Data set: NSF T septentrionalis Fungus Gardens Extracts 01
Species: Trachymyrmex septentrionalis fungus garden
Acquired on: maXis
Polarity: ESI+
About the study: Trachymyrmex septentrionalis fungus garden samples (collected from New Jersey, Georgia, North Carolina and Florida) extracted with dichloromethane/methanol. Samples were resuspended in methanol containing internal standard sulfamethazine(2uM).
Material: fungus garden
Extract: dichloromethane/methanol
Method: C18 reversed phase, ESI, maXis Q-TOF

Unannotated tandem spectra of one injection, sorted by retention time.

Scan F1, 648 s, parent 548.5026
MAJOR (>10%) at m/z 224.238 / 193.014 / 252.269 / 270.241 / 305.135 / 306.144 / 284.255 / 238.255 / 253.273 / 298.273.

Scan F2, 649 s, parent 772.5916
MAJOR (>10%) at m/z 267.085 / 285.101 / 265.072 / 221.081 / 283.079 / 249.078 / 341.156 / 247.061 / 770.552.
MINOR (<10%) at m/z 219.066.

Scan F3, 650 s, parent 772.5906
MAJOR (>10%) at m/z 267.086 / 285.098 / 265.068 / 249.077 / 283.082 / 268.088 / 221.079 / 341.159 / 177.092 / 715.504.

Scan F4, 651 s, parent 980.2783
MAJOR (>10%) at m/z 355.067 / 429.087 / 359.030 / 299.065 / 239.094 / 356.066 / 415.034 / 977.641 / 300.061 / 301.061.

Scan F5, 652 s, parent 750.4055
MAJOR (>10%) at m/z 709.379 / 711.381 / 710.384 / 712.385.
MINOR (<10%) at m/z 733.529.

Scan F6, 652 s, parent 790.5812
MAJOR (>10%) at m/z 790.579 / 348.179 / 376.178 / 219.172.
MINOR (<10%) at m/z 184.070 / 731.549 / 506.307 / 394.185 / 618.420 / 227.027.

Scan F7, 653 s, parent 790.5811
MAJOR (>10%) at m/z 790.580 / 376.175.
MINOR (<10%) at m/z 219.174 / 618.439 / 506.317 / 348.183 / 619.440 / 323.163 / 709.385 / 184.076.

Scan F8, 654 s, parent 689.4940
MAJOR (>10%) at m/z 689.498 / 577.369.
MINOR (<10%) at m/z 465.242 / 578.378 / 241.071 / 240.060 / 579.378 / 551.510 / 233.111 / 337.313.

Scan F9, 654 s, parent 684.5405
MAJOR (>10%) at m/z 239.056 / 221.044 / 295.117.
MINOR (<10%) at m/z 193.049 / 241.067 / 223.062 / 195.061 / 240.058 / 209.092 / 314.131.

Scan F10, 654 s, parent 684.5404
MAJOR (>10%) at m/z 239.055 / 221.043 / 257.069 / 295.119 / 195.069.
MINOR (<10%) at m/z 223.059 / 240.058 / 211.058 / 313.127 / 253.107.

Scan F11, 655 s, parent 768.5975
MAJOR (>10%) at m/z 424.272 / 480.333 / 350.198 / 391.280 / 442.277 / 481.336 / 452.331 / 278.139 / 555.403 / 425.273.

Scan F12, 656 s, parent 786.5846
MAJOR (>10%) at m/z 786.586 / 784.570.
MINOR (<10%) at m/z 674.458 / 675.454 / 281.099 / 305.214 / 235.098 / 672.444 / 336.139 / 783.972.

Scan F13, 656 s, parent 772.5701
MAJOR (>10%) at m/z 772.570 / 391.282 / 335.220 / 519.359 / 424.268.
MINOR (<10%) at m/z 392.285 / 660.440 / 554.406 / 350.197 / 207.137.

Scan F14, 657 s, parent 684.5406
MAJOR (>10%) at m/z 241.071 / 239.056 / 221.045 / 223.061 / 197.081 / 195.063 / 297.132.
MINOR (<10%) at m/z 295.121 / 213.077 / 222.048.

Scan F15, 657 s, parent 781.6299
MAJOR (>10%) at m/z 336.145 / 290.137 / 246.150 / 244.134 / 318.133 / 337.150 / 316.119 / 292.159 / 392.204 / 334.127.

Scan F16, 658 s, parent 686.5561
MAJOR (>10%) at m/z 241.070 / 223.060 / 195.066 / 197.082 / 239.055 / 221.045 / 577.369 / 297.136.
MINOR (<10%) at m/z 242.073 / 213.072.

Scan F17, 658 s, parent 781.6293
MAJOR (>10%) at m/z 336.144 / 290.138 / 246.148 / 244.132 / 337.149 / 334.129 / 291.137 / 318.133 / 316.119 / 319.139.

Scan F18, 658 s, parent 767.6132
MAJOR (>10%) at m/z 278.139 / 322.131 / 424.266 / 304.119 / 294.134 / 250.146 / 276.126 / 442.273 / 290.142 / 765.559.

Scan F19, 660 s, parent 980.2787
MAJOR (>10%) at m/z 299.064 / 355.073 / 429.086 / 359.032 / 225.043 / 239.092 / 430.091 / 415.038 / 356.066 / 281.050.

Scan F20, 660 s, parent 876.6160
MAJOR (>10%) at m/z 876.616 / 873.619 / 874.570 / 576.506 / 392.177 / 794.604 / 874.630 / 872.594 / 816.591 / 338.203.

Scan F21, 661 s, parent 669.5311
MAJOR (>10%) at m/z 221.044 / 223.060 / 197.080 / 241.075 / 196.074 / 281.173 / 195.065 / 179.031 / 351.298 / 667.662.

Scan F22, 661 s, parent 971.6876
MAJOR (>10%) at m/z 971.690 / 911.662.
MINOR (<10%) at m/z 968.119 / 359.030 / 969.695 / 282.270 / 460.327 / 890.693 / 894.654 / 912.682.

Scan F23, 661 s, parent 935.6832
MAJOR (>10%) at m/z 877.720 / 878.731 / 849.638 / 786.593 / 599.506 / 369.227 / 809.594 / 273.169 / 377.067 / 879.807.

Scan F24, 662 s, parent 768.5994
MAJOR (>10%) at m/z 480.331 / 424.263 / 481.336 / 766.547 / 350.192 / 768.593 / 442.277 / 281.103 / 368.192 / 611.470.

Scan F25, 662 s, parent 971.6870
MAJOR (>10%) at m/z 971.684 / 912.671 / 890.698 / 911.668 / 347.103 / 903.754.
MINOR (<10%) at m/z 792.623 / 968.721 / 403.193 / 913.712.

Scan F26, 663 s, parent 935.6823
MAJOR (>10%) at m/z 877.728 / 878.730 / 879.721 / 849.655 / 599.502 / 217.112 / 327.276 / 601.527 / 823.650.
MINOR (<10%) at m/z 878.154.

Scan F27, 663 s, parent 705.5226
MAJOR (>10%) at m/z 705.527 / 703.515 / 563.504 / 645.509 / 453.219 / 355.070 / 685.419 / 481.261.
MINOR (<10%) at m/z 325.203 / 249.110.

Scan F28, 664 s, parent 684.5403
MAJOR (>10%) at m/z 239.057 / 221.045 / 373.281 / 195.063 / 193.048 / 295.114 / 241.067 / 197.084.
MINOR (<10%) at m/z 223.057 / 257.067.

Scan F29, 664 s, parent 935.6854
MAJOR (>10%) at m/z 877.724 / 878.727 / 655.484 / 809.643 / 849.656 / 879.735 / 360.183 / 935.696 / 261.222.
MINOR (<10%) at m/z 604.583.

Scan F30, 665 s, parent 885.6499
MAJOR (>10%) at m/z 885.658 / 395.137 / 883.667 / 209.155 / 173.091 / 631.494 / 561.455.
MINOR (<10%) at m/z 295.143 / 773.517 / 423.170.

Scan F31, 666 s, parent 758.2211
MAJOR (>10%) at m/z 299.061 / 415.037 / 239.094 / 355.072 / 359.029 / 341.020 / 281.050 / 429.088 / 360.027 / 417.033.

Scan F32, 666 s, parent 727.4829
MAJOR (>10%) at m/z 727.489 / 685.464 / 706.499 / 563.498 / 725.492 / 581.363 / 725.472 / 684.427 / 601.367 / 290.132.

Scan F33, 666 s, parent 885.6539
MAJOR (>10%) at m/z 885.648.
MINOR (<10%) at m/z 377.159 / 824.646 / 212.154 / 391.204 / 602.524 / 365.085 / 369.303 / 524.360 / 321.086.

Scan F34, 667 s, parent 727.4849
MAJOR (>10%) at m/z 727.487 / 219.102 / 318.173 / 299.162 / 455.246 / 262.112 / 706.473 / 321.202.
MINOR (<10%) at m/z 205.206 / 389.315.

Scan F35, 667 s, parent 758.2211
MAJOR (>10%) at m/z 299.062 / 359.028 / 415.038 / 355.070 / 281.050 / 341.019 / 300.061 / 225.043 / 429.089 / 239.093.

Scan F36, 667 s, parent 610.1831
MAJOR (>10%) at m/z 355.069 / 285.009 / 299.060 / 356.071 / 239.096 / 418.996 / 357.068 / 400.992 / 266.997 / 281.050.

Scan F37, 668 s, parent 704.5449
MAJOR (>10%) at m/z 322.163 / 286.143 / 434.289 / 304.154 / 350.159 / 462.282 / 190.125 / 704.546 / 435.294 / 245.119.

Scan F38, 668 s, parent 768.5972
MAJOR (>10%) at m/z 424.268 / 480.334 / 766.541 / 554.406 / 396.268 / 350.199 / 351.193 / 425.269 / 238.072 / 765.190.

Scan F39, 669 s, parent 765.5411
MAJOR (>10%) at m/z 765.541 / 480.334 / 424.262 / 301.060 / 299.059 / 763.175 / 418.039 / 361.031 / 442.282 / 554.409.

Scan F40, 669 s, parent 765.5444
MAJOR (>10%) at m/z 765.541 / 480.334 / 424.271 / 300.061 / 705.503 / 579.363 / 350.194 / 361.025 / 301.060 / 362.020.

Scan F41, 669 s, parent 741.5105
MAJOR (>10%) at m/z 741.508 / 739.497 / 195.007 / 697.506 / 551.510 / 600.504 / 601.498.
MINOR (<10%) at m/z 453.221 / 521.402 / 677.607.

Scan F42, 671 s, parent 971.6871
MAJOR (>10%) at m/z 971.695 / 402.193 / 968.727.
MINOR (<10%) at m/z 969.621 / 912.676 / 400.985 / 283.282 / 433.237 / 911.661 / 969.692.

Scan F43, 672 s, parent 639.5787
MAJOR (>10%) at m/z 639.577.
MINOR (<10%) at m/z 581.273 / 421.009 / 475.420 / 239.087 / 404.337 / 612.233 / 366.299 / 355.076 / 617.396.

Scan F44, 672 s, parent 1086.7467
MAJOR (>10%) at m/z 1086.741 / 1084.733 / 528.378 / 437.141.
MINOR (<10%) at m/z 1027.707 / 878.721 / 460.212 / 877.720 / 967.758 / 410.261.

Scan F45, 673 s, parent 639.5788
MAJOR (>10%) at m/z 639.578.
MINOR (<10%) at m/z 262.068 / 299.263 / 605.570 / 561.439 / 622.257 / 353.307 / 636.647 / 608.435 / 636.541.

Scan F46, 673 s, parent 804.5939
MAJOR (>10%) at m/z 804.589 / 693.473.
MINOR (<10%) at m/z 692.472 / 802.580 / 801.692 / 354.272 / 225.045 / 705.510 / 770.561 / 800.362.

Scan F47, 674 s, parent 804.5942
MAJOR (>10%) at m/z 804.594.
MINOR (<10%) at m/z 692.479 / 802.580 / 693.478 / 476.332 / 605.451 / 480.336 / 800.589 / 471.316 / 603.462.

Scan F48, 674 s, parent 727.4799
MAJOR (>10%) at m/z 727.478.
MINOR (<10%) at m/z 655.536 / 315.245 / 262.181 / 585.498 / 725.596 / 483.433 / 283.267 / 725.482 / 724.679.

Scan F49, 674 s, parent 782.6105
MAJOR (>10%) at m/z 480.331 / 340.209 / 350.199 / 481.325 / 727.489 / 655.542 / 481.362 / 323.215 / 368.200 / 649.472.

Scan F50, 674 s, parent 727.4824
MAJOR (>10%) at m/z 727.485 / 655.528.
MINOR (<10%) at m/z 599.496 / 656.549 / 589.492 / 707.508 / 580.379 / 373.289 / 241.199 / 691.474.

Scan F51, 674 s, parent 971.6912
MAJOR (>10%) at m/z 971.690 / 969.700.
MINOR (<10%) at m/z 968.709 / 969.827 / 367.109 / 858.605 / 177.089 / 911.671 / 610.381 / 434.234.

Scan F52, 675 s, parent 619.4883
MAJOR (>10%) at m/z 619.488 / 617.471 / 505.349 / 336.323 / 507.354.
MINOR (<10%) at m/z 353.349 / 348.976 / 368.392 / 385.115 / 569.310.

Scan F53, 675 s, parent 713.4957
MAJOR (>10%) at m/z 656.551 / 655.536 / 657.544 / 711.152 / 413.276 / 669.496 / 227.176 / 319.220 / 523.460 / 657.449.

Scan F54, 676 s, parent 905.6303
MAJOR (>10%) at m/z 905.630 / 903.614 / 359.026 / 575.513 / 732.533 / 901.649 / 261.222 / 843.598 / 193.101 / 599.509.

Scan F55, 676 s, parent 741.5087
MAJOR (>10%) at m/z 741.505 / 681.553 / 682.554 / 739.471 / 344.992 / 599.511 / 697.475.
MINOR (<10%) at m/z 236.095 / 551.507 / 555.526.

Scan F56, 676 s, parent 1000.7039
MAJOR (>10%) at m/z 1000.705 / 998.671 / 877.720 / 878.718 / 447.266 / 357.065 / 879.720 / 578.390 / 391.285 / 367.122.

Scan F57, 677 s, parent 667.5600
MAJOR (>10%) at m/z 351.301 / 352.295 / 369.315 / 333.290 / 370.317 / 334.290 / 353.289 / 447.292 / 619.420 / 352.360.

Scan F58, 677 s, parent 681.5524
MAJOR (>10%) at m/z 681.555 / 495.265 / 607.391 / 399.297 / 551.325 / 552.345 / 608.385.
MINOR (<10%) at m/z 496.270 / 439.194 / 678.693.

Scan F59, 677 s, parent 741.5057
MAJOR (>10%) at m/z 741.503 / 681.550 / 682.584 / 739.470.
MINOR (<10%) at m/z 577.505 / 433.240 / 449.214 / 739.544 / 343.224 / 644.933.

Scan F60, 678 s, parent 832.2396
MAJOR (>10%) at m/z 355.070 / 299.063 / 239.092 / 415.045 / 429.088 / 359.028 / 356.074 / 221.085 / 360.026 / 357.062.

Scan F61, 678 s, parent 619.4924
MAJOR (>10%) at m/z 619.487 / 617.469 / 560.548 / 617.534 / 223.150 / 506.384 / 597.371 / 600.477 / 199.062 / 561.345.

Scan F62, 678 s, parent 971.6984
MAJOR (>10%) at m/z 971.697 / 968.719 / 969.728 / 911.659 / 309.135.
MINOR (<10%) at m/z 420.198 / 309.157 / 968.654 / 610.395 / 269.141.

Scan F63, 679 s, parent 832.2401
MAJOR (>10%) at m/z 355.070 / 299.063 / 357.068 / 239.095 / 173.081 / 685.450 / 285.013 / 240.093 / 282.051 / 359.026.

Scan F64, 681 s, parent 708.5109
MAJOR (>10%) at m/z 551.328 / 607.391 / 495.269 / 663.455 / 552.330 / 608.396 / 687.444 / 664.469 / 553.338.
MINOR (<10%) at m/z 496.260.

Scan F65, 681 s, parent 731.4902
MAJOR (>10%) at m/z 686.436 / 687.443 / 688.446 / 728.484 / 607.385 / 729.488 / 647.421 / 551.321 / 685.437 / 648.431.

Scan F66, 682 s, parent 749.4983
MAJOR (>10%) at m/z 551.328 / 607.390 / 552.333 / 685.435 / 608.397 / 495.272 / 686.437 / 747.461 / 746.545 / 664.462.

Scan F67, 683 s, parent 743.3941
MAJOR (>10%) at m/z 685.431 / 741.506 / 686.435 / 687.447 / 607.387 / 551.324 / 495.278.
MINOR (<10%) at m/z 663.453 / 608.412 / 551.504.

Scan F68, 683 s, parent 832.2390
MAJOR (>10%) at m/z 355.069 / 299.061 / 356.069 / 239.096 / 415.034 / 359.029 / 281.049 / 357.068 / 300.064 / 285.009.

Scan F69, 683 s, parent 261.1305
MAJOR (>10%) at m/z 261.129 / 184.101 / 167.076 / 201.139 / 189.152.
MINOR (<10%) at m/z 233.892.

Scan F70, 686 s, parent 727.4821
MAJOR (>10%) at m/z 727.479 / 685.431 / 686.438.
MINOR (<10%) at m/z 235.104 / 706.491 / 725.448 / 649.429 / 688.439 / 459.239 / 309.230.

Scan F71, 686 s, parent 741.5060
MAJOR (>10%) at m/z 741.508 / 685.429.
MINOR (<10%) at m/z 197.080 / 667.182 / 341.244 / 261.247 / 259.249 / 577.496 / 292.124 / 739.461.

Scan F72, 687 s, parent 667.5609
MAJOR (>10%) at m/z 351.298 / 369.319 / 352.291 / 495.279 / 496.263 / 353.288 / 333.290 / 349.283 / 309.292 / 667.553.

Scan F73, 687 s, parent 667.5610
MAJOR (>10%) at m/z 369.312 / 352.286 / 351.300 / 667.554 / 552.332 / 496.261 / 333.290 / 440.207 / 371.314 / 305.293.

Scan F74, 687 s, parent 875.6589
MAJOR (>10%) at m/z 875.657 / 873.639.
MINOR (<10%) at m/z 217.100 / 599.516 / 872.720 / 278.085 / 708.644 / 621.493 / 278.123 / 615.521.

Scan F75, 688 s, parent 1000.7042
MAJOR (>10%) at m/z 1000.704 / 998.688 / 877.717 / 434.180 / 393.166 / 355.136.
MINOR (<10%) at m/z 877.769 / 348.188 / 360.024 / 338.113.

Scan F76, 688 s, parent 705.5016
MAJOR (>10%) at m/z 705.491 / 453.220 / 355.071 / 579.354 / 327.077 / 703.585 / 563.498 / 426.256 / 495.268 / 172.958.

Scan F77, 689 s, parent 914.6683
MAJOR (>10%) at m/z 914.669 / 912.661 / 783.613.
MINOR (<10%) at m/z 359.033 / 311.111 / 588.391 / 312.118 / 784.602 / 911.679 / 353.123.

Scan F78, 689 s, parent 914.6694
MAJOR (>10%) at m/z 914.668 / 912.654.
MINOR (<10%) at m/z 911.708 / 912.218 / 311.125 / 783.600 / 784.607 / 911.619 / 476.275 / 299.061.

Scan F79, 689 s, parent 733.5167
MAJOR (>10%) at m/z 733.508 / 615.493 / 331.264 / 719.516 / 729.464 / 177.155 / 259.254 / 195.003 / 730.610 / 701.586.

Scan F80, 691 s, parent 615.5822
MAJOR (>10%) at m/z 615.574.
MINOR (<10%) at m/z 268.995 / 390.043 / 299.119 / 357.124 / 434.330 / 559.534 / 560.530 / 613.468 / 578.465.

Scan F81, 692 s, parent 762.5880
MAJOR (>10%) at m/z 762.587 / 606.469 / 705.496 / 650.458 / 706.506.
MINOR (<10%) at m/z 361.040 / 607.473 / 760.633 / 238.167 / 747.551.

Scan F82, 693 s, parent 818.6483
MAJOR (>10%) at m/z 818.651 / 706.528 / 550.412 / 707.469 / 313.092.
MINOR (<10%) at m/z 662.539 / 663.535 / 707.525 / 295.081 / 323.146.

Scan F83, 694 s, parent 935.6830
MAJOR (>10%) at m/z 877.728 / 878.727 / 879.725 / 283.263.
MINOR (<10%) at m/z 599.498 / 809.626 / 621.478 / 931.643 / 284.273 / 435.307.

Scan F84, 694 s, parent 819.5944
MAJOR (>10%) at m/z 819.596 / 817.585 / 706.524 / 662.534.
MINOR (<10%) at m/z 707.521 / 708.469 / 550.403 / 707.462 / 392.280 / 305.136.

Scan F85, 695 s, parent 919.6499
MAJOR (>10%) at m/z 919.646 / 916.669 / 917.636 / 915.669.
MINOR (<10%) at m/z 311.113 / 403.194 / 504.256 / 448.196 / 449.207 / 634.392.

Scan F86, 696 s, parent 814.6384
MAJOR (>10%) at m/z 295.082 / 313.092 / 369.160 / 706.518 / 305.142 / 277.072 / 314.101 / 267.087 / 504.406 / 323.150.

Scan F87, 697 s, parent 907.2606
MAJOR (>10%) at m/z 355.071 / 429.088 / 359.027 / 239.092 / 390.151 / 281.050 / 430.085 / 197.079 / 299.060 / 905.625.

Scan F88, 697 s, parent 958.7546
MAJOR (>10%) at m/z 307.263 / 309.276 / 308.270 / 903.731 / 956.714 / 240.130 / 339.127 / 718.448 / 311.280 / 268.216.

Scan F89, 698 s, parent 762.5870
MAJOR (>10%) at m/z 762.589 / 650.463 / 651.467 / 606.473 / 494.346 / 492.328.
MINOR (<10%) at m/z 538.331 / 604.454 / 607.472 / 380.209.

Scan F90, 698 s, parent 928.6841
MAJOR (>10%) at m/z 928.680 / 926.667 / 925.798 / 924.714 / 429.082 / 371.098 / 667.095.
MINOR (<10%) at m/z 225.057 / 925.748 / 263.203.

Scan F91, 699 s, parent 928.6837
MAJOR (>10%) at m/z 928.685 / 926.674 / 926.778.
MINOR (<10%) at m/z 216.148 / 925.718 / 925.767 / 221.080 / 362.021 / 395.208 / 747.641.

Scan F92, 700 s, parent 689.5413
MAJOR (>10%) at m/z 689.542 / 687.455 / 686.437 / 391.295 / 575.471 / 687.139 / 687.824 / 686.800 / 576.509 / 381.747.

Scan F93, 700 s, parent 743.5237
MAJOR (>10%) at m/z 741.497 / 743.523 / 741.563 / 252.088 / 634.445 / 259.244 / 317.179 / 477.315 / 740.459 / 591.259.

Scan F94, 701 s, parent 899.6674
MAJOR (>10%) at m/z 899.667 / 654.506 / 311.113 / 897.660.
MINOR (<10%) at m/z 233.119 / 724.514 / 896.744 / 422.230 / 415.168 / 245.101.

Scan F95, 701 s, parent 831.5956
MAJOR (>10%) at m/z 831.586 / 551.387 / 332.196 / 397.224 / 299.062.
MINOR (<10%) at m/z 425.284 / 617.506 / 829.563 / 546.395 / 773.595.

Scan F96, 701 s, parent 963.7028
MAJOR (>10%) at m/z 963.710 / 903.744 / 905.750 / 904.755 / 307.264 / 961.635 / 877.740 / 741.509 / 477.203 / 448.191.

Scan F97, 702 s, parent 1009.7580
MAJOR (>10%) at m/z 406.187 / 1009.748 / 1006.693 / 425.198 / 1007.748 / 407.194 / 845.612 / 355.073 / 406.290 / 404.162.

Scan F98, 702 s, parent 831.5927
MAJOR (>10%) at m/z 831.590 / 355.067 / 351.208 / 765.535 / 433.260 / 221.080 / 771.570 / 190.899 / 240.096 / 369.302.

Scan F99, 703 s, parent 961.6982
MAJOR (>10%) at m/z 903.736 / 904.753 / 311.287 / 958.654 / 384.177 / 905.758 / 959.754.
MINOR (<10%) at m/z 959.685 / 324.095 / 218.918.

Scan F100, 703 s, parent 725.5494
MAJOR (>10%) at m/z 686.440 / 705.495 / 263.133 / 723.533 / 197.082 / 281.241 / 580.354 / 495.351 / 515.576 / 641.404.

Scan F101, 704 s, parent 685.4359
MAJOR (>10%) at m/z 685.441 / 355.069 / 359.031 / 430.085 / 400.991 / 361.026 / 391.289 / 581.403 / 389.282 / 341.017.

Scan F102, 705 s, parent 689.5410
MAJOR (>10%) at m/z 689.538 / 686.431 / 687.801 / 687.470 / 687.515 / 240.093 / 239.096 / 391.285 / 575.507 / 358.064.

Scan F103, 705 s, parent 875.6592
MAJOR (>10%) at m/z 875.656 / 873.632 / 309.281 / 872.727 / 311.297 / 844.083.
MINOR (<10%) at m/z 595.286 / 313.294 / 310.320 / 239.085.

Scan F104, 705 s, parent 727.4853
MAJOR (>10%) at m/z 727.477 / 669.556 / 685.452 / 378.320 / 197.109 / 670.558 / 302.215 / 197.076 / 359.733 / 686.455.

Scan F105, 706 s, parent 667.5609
MAJOR (>10%) at m/z 351.305 / 352.289 / 369.311 / 373.280 / 667.555 / 387.314 / 333.291 / 353.284 / 496.273.
MINOR (<10%) at m/z 622.421.

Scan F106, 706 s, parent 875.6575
MAJOR (>10%) at m/z 875.653 / 309.274 / 872.746 / 311.291 / 602.413 / 872.610 / 444.373 / 321.180 / 217.103 / 843.561.

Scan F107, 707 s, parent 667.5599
MAJOR (>10%) at m/z 351.296 / 352.293 / 667.564 / 369.309 / 373.285 / 237.228 / 333.302 / 374.286 / 353.279 / 566.481.

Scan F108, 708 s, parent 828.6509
MAJOR (>10%) at m/z 267.086 / 285.091 / 286.106 / 826.643 / 265.074 / 828.641 / 711.533 / 249.079 / 608.406 / 239.100.

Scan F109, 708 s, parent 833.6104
MAJOR (>10%) at m/z 833.610 / 831.595 / 267.087 / 285.098.
MINOR (<10%) at m/z 773.578 / 774.591 / 239.101 / 286.092 / 221.073 / 771.568.

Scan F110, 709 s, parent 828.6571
MAJOR (>10%) at m/z 267.086 / 285.097 / 307.266 / 826.622 / 268.099 / 309.278 / 279.090 / 308.272 / 239.093 / 310.287.

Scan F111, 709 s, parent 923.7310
MAJOR (>10%) at m/z 922.014 / 362.159 / 380.174.
MINOR (<10%) at m/z 920.655 / 381.171 / 919.637 / 360.149 / 344.146 / 363.165.

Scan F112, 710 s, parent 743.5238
MAJOR (>10%) at m/z 743.522 / 741.497 / 195.001 / 310.173.
MINOR (<10%) at m/z 397.772 / 739.457 / 209.081 / 574.480 / 708.638 / 333.183.

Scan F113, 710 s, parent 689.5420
MAJOR (>10%) at m/z 689.542 / 356.067 / 360.028 / 225.045 / 391.305 / 686.434 / 357.071 / 362.029 / 361.028 / 299.058.

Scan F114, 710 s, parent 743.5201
MAJOR (>10%) at m/z 743.521 / 741.505 / 564.063 / 715.493 / 195.023 / 287.177 / 740.457 / 272.836 / 705.644 / 711.536.

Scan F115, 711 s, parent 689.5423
MAJOR (>10%) at m/z 689.540 / 575.463 / 686.446 / 225.041 / 359.031 / 432.080 / 362.027 / 573.446 / 361.017.
MINOR (<10%) at m/z 356.069.

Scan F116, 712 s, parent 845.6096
MAJOR (>10%) at m/z 845.607 / 559.074 / 844.039 / 275.161 / 297.092.
MINOR (<10%) at m/z 807.975 / 396.933 / 407.946 / 359.023 / 786.588.

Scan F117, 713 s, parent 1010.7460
MAJOR (>10%) at m/z 1010.744 / 459.247 / 406.191 / 477.320 / 445.225 / 404.179 / 444.225 / 431.215 / 450.203 / 883.566.

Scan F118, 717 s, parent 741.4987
MAJOR (>10%) at m/z 741.495 / 600.512 / 738.500 / 739.454 / 239.051 / 214.157 / 577.525 / 287.187 / 198.981 / 737.535.
